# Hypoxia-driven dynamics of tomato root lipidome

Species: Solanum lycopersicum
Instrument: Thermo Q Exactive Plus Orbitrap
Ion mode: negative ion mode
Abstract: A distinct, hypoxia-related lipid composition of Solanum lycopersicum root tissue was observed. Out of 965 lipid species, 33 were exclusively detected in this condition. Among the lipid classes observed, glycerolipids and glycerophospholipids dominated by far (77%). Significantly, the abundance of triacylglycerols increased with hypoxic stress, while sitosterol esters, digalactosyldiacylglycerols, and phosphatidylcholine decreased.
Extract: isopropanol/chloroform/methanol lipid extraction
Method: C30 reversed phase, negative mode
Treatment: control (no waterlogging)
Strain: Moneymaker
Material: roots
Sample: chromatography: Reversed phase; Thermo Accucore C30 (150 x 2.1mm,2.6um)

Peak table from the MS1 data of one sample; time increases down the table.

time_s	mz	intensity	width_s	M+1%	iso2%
1802	361.187	1.3e5	561	-	-
1802	295.182	9.4e4	121	-	-
1802	325.184	8.3e4	167	-	-
1802	154.013	5.5e4	31	-	-
1804	145.049	4.3e5	193	-	-
1804	214.851	3.2e5	209	-	-
1804	214.846	2.6e5	139	-	-
1805	206.850	4.5e5	185	-	-
1805	176.858	1.3e5	146	-	-
1805	422.186	9.1e4	120	-	-
1805	467.447	7.7e4	126	-	-
1805	193.854	6.6e4	128	-	-
1805	425.400	6.4e4	109	-	-
1805	225.113	5.5e4	173	-	-
1805	185.045	5.4e4	323	-	-
1805	314.242	5.2e4	147	-	-
1807	397.163	1.1e5	139	-	-
1807	222.044	5.5e4	136	-	-
1808	416.228	2.3e5	230	-	-
1808	196.854	9.7e4	155	-	-
1808	369.194	6.9e4	194	-	-
1808	495.478	6.3e4	63	-	-
1810	194.853	7.5e4	97	-	-
1810	453.431	7.3e4	108	-	-
1810	158.892	5.8e4	13	-	-
1812	137.034	8.1e4	154	-	-
1812	227.092	5.4e4	50	-	-
1815	311.169	7.2e4	225	-	-
1815	155.034	6.6e4	115	-	-
1817	112.980	2.3e5	50	-	-
1817	165.978	1.7e5	688	-	-
1817	341.240	1.6e5	275	-	-
1817	242.176	5.3e4	220	-	-
1818	371.224	4.4e5	460	-	-
1818	162.019	1.5e5	1169	-	-
1818	183.065	1.0e5	217	-	-
1818	233.165	7.5e4	125	-	-
1818	327.254	7.4e4	339	-	-
1818	187.060	7.3e4	431	-	-
1818	439.416	7.2e4	104	-	-
1818	179.856	5.3e4	109	-	-
1820	339.254	6.0e4	18	-	-
1821	112.945	2.2e5	19	-	-
1821	182.861	1.0e5	167	-	-
1821	481.463	7.8e4	109	-	-
1823	181.837	4.7e5	152	-	-
1823	395.166	1.7e5	128	-	-
1823	180.066	5.8e4	240	-	-
1825	386.208	8.6e4	342	-	-
1826	112.997	7.3e4	11	-	-
1826	372.227	7.2e4	240	-	-
1826	164.835	6.5e4	91	-	-
1826	158.892	5.6e4	13	-	-
1828	183.834	1.5e5	133	-	-
1828	241.758	5.8e4	89	-	-
1830	138.018	4.5e5	209	-	-
1830	160.841	2.3e5	113	-	-
1830	163.112	8.1e4	175	-	-
1830	369.243	7.2e4	61	-	-
1830	213.076	5.7e4	102	-	-
1830	339.254	5.1e4	8	-	-
1831	179.840	4.5e5	133	-	-
1831	162.838	1.9e5	128	-	-
1831	300.920	5.8e4	97	-	-
1833	112.990	1.0e5	239	-	-
1833	112.003	7.9e4	722	-	-
1833	459.291	6.3e4	157	-	-
1833	397.369	6.0e4	154	-	-
1833	405.195	5.7e4	230	-	-
1833	139.039	5.5e4	50	-	-
1834	384.263	3.3e5	379	-	-
1834	193.815	2.9e5	99	-	-
1834	165.055	6.4e4	159	-	-
1836	218.817	2.6e5	149	-	-
1838	220.814	2.8e5	155	-	-
1838	196.811	1.1e5	104	-	-
1839	112.945	2.3e5	13	-	-
1839	158.892	7.0e4	21	-	-
1839	203.798	5.7e4	94	-	-
1841	112.998	8.6e4	15	-	-
1841	112.972	5.8e4	74	-	-
1842	367.907	1.8e5	269	-	-
1842	115.002	6.6e4	78	-	-
1844	360.193	9.3e4	206	-	-
1844	339.254	5.1e4	18	-	-
1846	222.811	9.4e4	99	-	-
1846	167.070	7.1e4	541	-	-
1846	172.940	6.4e4	146	-	-
1847	112.980	2.4e5	40	-	-
1847	113.024	2.2e5	10	-	-
1847	257.857	8.4e4	121	-	-
1847	112.973	6.5e4	19	-	-
1849	259.854	5.7e4	73	-	-
1849	319.817	5.2e4	157	-	-
1851	112.991	5.6e4	13	-	-
1852	299.919	4.6e5	413	-	-
1852	277.821	2.2e5	126	-	-
1854	152.034	1.6e5	762	-	-
1854	193.035	6.5e4	402	-	-
1854	208.061	6.4e4	126	-	-
1855	113.023	3.5e5	19	-	-
1855	227.981	1.7e5	611	-	-
1855	169.050	8.1e4	496	-	-
1857	385.266	6.0e4	83	-	-
1857	183.004	5.6e4	76	-	-
1857	271.832	5.2e4	63	-	-
1859	158.892	7.9e4	13	-	-
1859	200.805	7.4e4	104	-	-
1862	201.076	1.0e5	909	-	-
1862	354.216	8.8e4	629	-	-
1864	103.039	2.4e5	500	-	-
1865	121.028	3.7e5	848	-	-
1867	207.138	3.3e5	655	-	-
1867	112.981	2.7e5	47	-	-
1868	195.085	5.9e4	209	-	-
1870	112.945	2.4e5	16	-	-
1870	112.997	8.8e4	18	-	-
1872	232.986	2.2e5	426	-	-
1872	124.990	1.4e5	642	-	-
1872	193.086	6.3e4	198	-	-
1875	113.023	3.4e5	6	-	-
1875	215.009	6.5e4	383	-	-
1876	112.980	2.5e5	31	-	-
1880	158.892	7.9e4	19	-	-
1881	113.024	3.4e5	8	-	-
1881	353.212	2.7e5	655	-	-
1881	239.067	1.2e5	649	-	-
1881	176.912	1.1e5	13	-	-
1881	427.285	5.9e4	219	-	-
1885	158.892	7.4e4	13	-	-
1886	309.207	8.9e4	601	-	-
1886	139.006	8.5e4	615	-	-
1888	112.945	2.7e5	16	-	-
1893	555.498	5.2e4	206	-	-
1894	413.896	9.4e4	70	-	-
1894	242.082	8.5e4	264	-	-
1898	113.023	3.7e5	11	-	-
1904	112.980	3.0e5	31	-	-
1910	113.023	3.3e5	16	-	-
1915	527.467	5.9e4	128	-	-
1915	211.846	5.6e4	47	-	-
1919	158.892	9.1e4	23	-	-
1919	299.866	5.5e4	24	-	-
1919	163.039	5.5e4	44	-	-
1919	369.243	5.2e4	10	-	-
1920	215.128	6.5e4	365	-	-
1923	138.018	4.6e5	167	-	-
1925	112.946	2.9e5	44	-	-
1927	113.023	3.7e5	13	-	-
1927	112.980	3.0e5	54	-	-
1927	267.160	5.3e4	55	-	-
1930	100.932	4.7e5	154	-	-
1932	407.169	2.2e5	509	-	-
1933	111.007	8.7e4	297	-	-
1938	147.065	6.3e4	65	-	-
1940	113.023	4.0e5	23	-	-
1948	112.944	2.3e5	11	-	-
1949	158.892	9.3e4	16	-	-
1949	187.133	5.3e4	269	-	-
1956	207.836	2.2e5	453	-	-
1958	112.972	6.7e4	76	-	-
1964	474.186	5.6e4	174	-	-
1967	208.142	5.4e4	36	-	-
1969	112.945	2.8e5	16	-	-
1969	112.980	2.8e5	24	-	-
1970	103.039	2.3e5	58	-	-
1970	158.892	9.5e4	26	-	-
1980	212.845	6.0e4	143	-	-
1985	205.839	2.2e5	444	-	-
1985	158.892	1.1e5	11	-	-
1987	112.980	3.1e5	42	-	-
1987	221.082	5.8e4	349	-	-
1988	112.973	6.6e4	28	-	-
1993	112.981	2.9e5	13	-	-
1996	100.945	7.2e4	396	-	-
1998	112.998	1.1e5	99	-	-
2000	228.906	6.0e4	47	-	-
2000	173.045	5.9e4	96	-	-
2003	112.946	2.9e5	21	-	-
2006	112.980	2.9e5	21	-	-
2011	158.892	1.1e5	11	-	-
2016	113.023	4.0e5	18	-	-
2022	112.981	3.6e5	21	-	-
2022	112.946	2.9e5	8	-	-
2022	158.892	1.0e5	18	-	-
2026	112.980	2.9e5	32	-	-
2026	105.018	7.1e4	151	-	-
2027	658.336	6.0e4	185	-	-
2029	112.973	7.1e4	41	-	-
2032	656.338	6.2e4	242	-	-
2034	129.018	2.8e5	1487	-	-
2035	500.201	1.1e5	451	-	-
2035	158.892	1.0e5	13	-	-
2037	112.998	1.0e5	26	-	-
2039	112.945	2.9e5	23	-	-
2048	113.023	3.9e5	24	-	-
2050	112.980	2.9e5	31	-	-
2050	166.050	7.5e4	295	-	-
2052	158.892	9.6e4	13	-	-
2052	499.364	5.5e4	29	-	-
2058	112.998	8.6e4	10	-	-
2060	408.172	6.0e4	284	-	-
2063	112.946	2.9e5	18	-	-
2065	158.892	1.1e5	21	-	-
2065	112.998	9.2e4	13	-	-
2065	323.047	5.7e4	195	-	-
2066	112.980	2.7e5	19	-	-
2068	112.980	3.3e5	37	-	-
2068	112.988	3.3e5	657	-	-
2073	113.023	3.7e5	16	-	-
2074	103.039	2.4e5	344	-	-
2074	112.998	7.3e4	15	-	-
2076	209.833	8.0e4	195	-	-
2081	112.945	3.0e5	16	-	-
2082	112.991	8.4e4	232	-	-
2087	158.892	1.0e5	11	-	-
2094	112.945	2.8e5	8	-	-
2094	211.846	6.1e4	29	-	-
2097	113.023	4.0e5	18	-	-
2097	158.892	1.2e5	10	-	-
2099	100.932	4.7e5	235	-	-
2099	125.096	6.4e4	65	-	-
2100	138.018	4.2e5	89	-	-
2105	113.023	3.7e5	15	-	-
2110	179.055	7.4e4	624	-	-
2112	112.981	2.9e5	29	-	-
2115	112.998	8.7e4	31	-	-
2115	212.845	6.4e4	209	-	-
2116	113.023	3.7e5	11	-	-
2118	483.211	1.4e5	451	-	-
2118	112.972	7.9e4	37	-	-
2121	112.946	2.9e5	15	-	-
2121	197.081	7.6e4	234	-	-
2126	113.024	2.7e5	15	-	-
2126	195.066	5.7e4	15	-	-
2133	112.980	3.3e5	75	-	-
2133	598.191	9.9e4	376	-	-
2133	215.092	5.7e4	81	-	-
2134	112.998	8.7e4	13	-	-
2139	113.023	3.7e5	24	-	-
2142	138.018	3.9e5	13	-	-
2144	158.892	1.3e5	21	-	-
2146	303.914	5.1e4	104	-	-
2149	112.980	3.0e5	39	-	-
2149	112.946	2.9e5	7	-	-
2149	159.029	6.8e4	264	-	-
2152	261.134	1.1e5	942	-	-
2160	119.106	1.3e5	688	-	-
2160	152.995	8.2e4	238	-	-
2162	113.024	3.6e5	8	-	-
2164	158.892	1.2e5	11	-	-
2167	112.973	6.3e4	34	-	-
2168	112.997	8.8e4	6	-	-
2172	113.023	3.8e5	16	-	-
2172	127.002	7.2e4	879	-	-
2178	112.945	2.9e5	15	-	-
2183	112.989	1.4e5	446	-	-
2183	112.997	9.1e4	29	-	-
2183	497.252	7.5e4	305	-	-
2186	113.024	2.1e5	13	-	-
2188	223.046	1.2e5	1010	-	-
2191	112.980	3.0e5	63	-	-
2191	225.897	5.6e4	180	-	-
2193	355.074	6.7e4	140	-	-
2196	225.061	1.5e5	884	-	-
2198	112.981	3.4e5	26	-	-
2198	112.946	2.7e5	11	-	-
2201	158.892	1.1e5	10	-	-
2202	597.189	2.5e5	412	-	-
2204	112.945	2.9e5	13	-	-
2204	112.981	2.7e5	10	-	-
2206	112.997	7.7e4	37	-	-
2215	211.846	5.3e4	11	-	-
2217	104.952	5.1e4	32	-	-
2222	158.892	1.2e5	21	-	-
2224	384.935	4.6e5	423	-	-
2225	113.023	4.0e5	15	-	-
2227	112.998	9.0e4	23	-	-
2228	112.972	7.1e4	23	-	-
2232	496.189	9.0e4	253	29	-
2233	191.000	6.7e4	50	-	-
2233	537.162	5.1e4	284	-	-
2237	113.024	3.8e5	18	-	-
2237	215.868	6.7e4	104	-	-
2243	211.097	6.6e4	261	-	-
2246	112.945	2.7e5	10	-	-
2246	158.892	1.1e5	21	-	-
2248	113.022	2.2e5	10	-	-
2250	112.973	6.6e4	28	-	-
2253	163.003	7.1e4	31	-	-
2254	158.892	1.2e5	8	-	-
2258	113.023	4.0e5	16	-	-
2258	453.226	7.8e4	221	-	-
2259	112.981	2.9e5	23	-	-
2267	112.946	3.0e5	50	-	-
2267	112.987	2.5e5	109	-	-
2267	112.997	8.6e4	6	-	-
2275	112.980	3.1e5	68	-	-
2275	113.022	1.9e5	10	-	-
2275	475.179	6.9e4	200	-	-
2277	113.023	3.7e5	16	-	-
2279	473.182	1.8e5	444	-	-
2279	553.205	1.4e5	333	-	-
2280	112.997	9.5e4	21	-	-
2287	112.946	3.0e5	23	-	-
2287	112.995	5.2e4	19	-	-
2292	138.018	4.3e5	161	-	-
2297	112.998	9.6e4	31	-	-
2298	113.023	3.4e5	23	-	-
2298	112.946	2.2e5	15	-	-
2300	112.980	3.7e5	29	-	-
2300	187.941	1.4e5	32	-	-
2301	249.978	2.9e5	491	-	-
2301	206.942	1.3e5	329	-	-
2301	224.999	5.5e4	92	-	-
2303	230.931	5.2e5	214	-	-
2303	238.932	4.5e5	19	-	-
2303	204.940	4.2e5	355	-	-
2303	232.930	3.7e5	128	-	-
2303	235.931	3.2e5	13	-	-
2303	198.941	2.7e5	216	-	-
2303	201.940	2.6e5	324	-	-
2303	202.939	2.6e5	315	-	-
2303	452.923	2.5e5	6	-	-
2303	114.988	2.5e5	438	-	-
2303	200.939	1.6e5	198	-	-
2303	203.940	1.5e5	287	-	-
2303	520.910	1.3e5	6	-	-
2303	102.955	1.1e5	373	-	-
2303	306.919	7.6e4	80	-	-
2303	583.136	7.0e4	10	43	-
2303	303.914	6.6e4	11	-	-
2303	157.011	6.3e4	15	-	-
2303	374.907	5.4e4	34	-	-
2305	264.934	3.4e5	6	-	-
2305	332.922	2.3e5	5	-	-
2305	127.036	1.5e5	8	-	-
2305	328.904	1.4e5	8	-	-
2305	196.946	1.4e5	6	-	-
2305	329.901	1.1e5	10	-	-
2305	130.956	8.1e4	8	-	-
2305	396.891	7.8e4	5	-	-
2305	178.887	7.7e4	22	-	-
2305	164.947	7.0e4	8	-	-
2306	117.918	4.9e5	5	-	-
2306	195.991	3.0e5	8	-	-
2306	261.914	2.6e5	13	-	-
2306	260.916	2.2e5	14	-	-
2306	157.900	2.1e5	10	-	-
2306	125.928	1.3e5	6	-	-
2306	262.912	8.4e4	14	-	-
2306	397.889	7.6e4	6	-	-
2306	226.962	6.9e4	13	-	-
2306	295.006	6.4e4	18	-	-
2306	119.932	5.1e4	21	-	-
2308	228.905	3.1e5	30	-	-
2308	118.931	1.9e5	6	-	-
2308	280.898	1.5e5	6	-	-
2308	328.810	1.2e5	8	-	-
2308	159.982	7.1e4	18	-	-
2308	175.888	5.4e4	19	-	-
2310	160.892	4.8e5	19	-	-
2310	159.893	4.7e5	18	-	-
2310	192.890	4.0e5	13	-	-
2310	156.894	4.0e5	19	-	-
2310	147.920	3.9e5	5	-	-
2310	186.887	3.4e5	13	-	-
2310	161.893	2.5e5	22	-	-
2310	312.836	2.2e5	8	-	-
2310	116.924	1.7e5	27	-	-
2310	160.990	1.3e5	21	-	-
2310	144.897	1.1e5	11	-	-
2310	140.899	9.0e4	8	-	-
2310	390.870	8.5e4	14	-	-
2310	104.927	8.2e4	18	-	-
2310	155.886	8.1e4	11	-	-
2310	212.849	8.0e4	14	-	-
2310	158.885	7.7e4	18	-	-
2310	143.898	7.3e4	13	-	-
2310	172.889	5.4e4	21	-	-
2310	148.899	5.3e4	14	-	-
2311	334.855	4.8e5	14	-	-
2311	333.856	4.8e5	13	-	-
2311	330.857	4.1e5	16	-	-
2311	335.856	3.2e5	13	-	-
2311	236.083	3.2e5	24	-	-
2311	332.855	3.0e5	11	-	-
2311	158.892	2.8e5	16	-	-
2311	235.085	2.5e5	22	16	41
2311	164.894	2.4e5	19	-	-
2311	244.823	1.4e5	10	-	-
2311	146.897	1.3e5	10	-	-
2311	161.885	1.3e5	11	-	-
2311	243.824	1.0e5	18	-	-
2311	240.825	1.0e5	11	-	-
2311	248.826	9.8e4	5	-	-
2311	191.883	9.3e4	8	-	-
2311	159.884	7.1e4	19	-	-
2311	132.927	6.6e4	10	-	-
2311	288.865	6.4e4	6	-	-
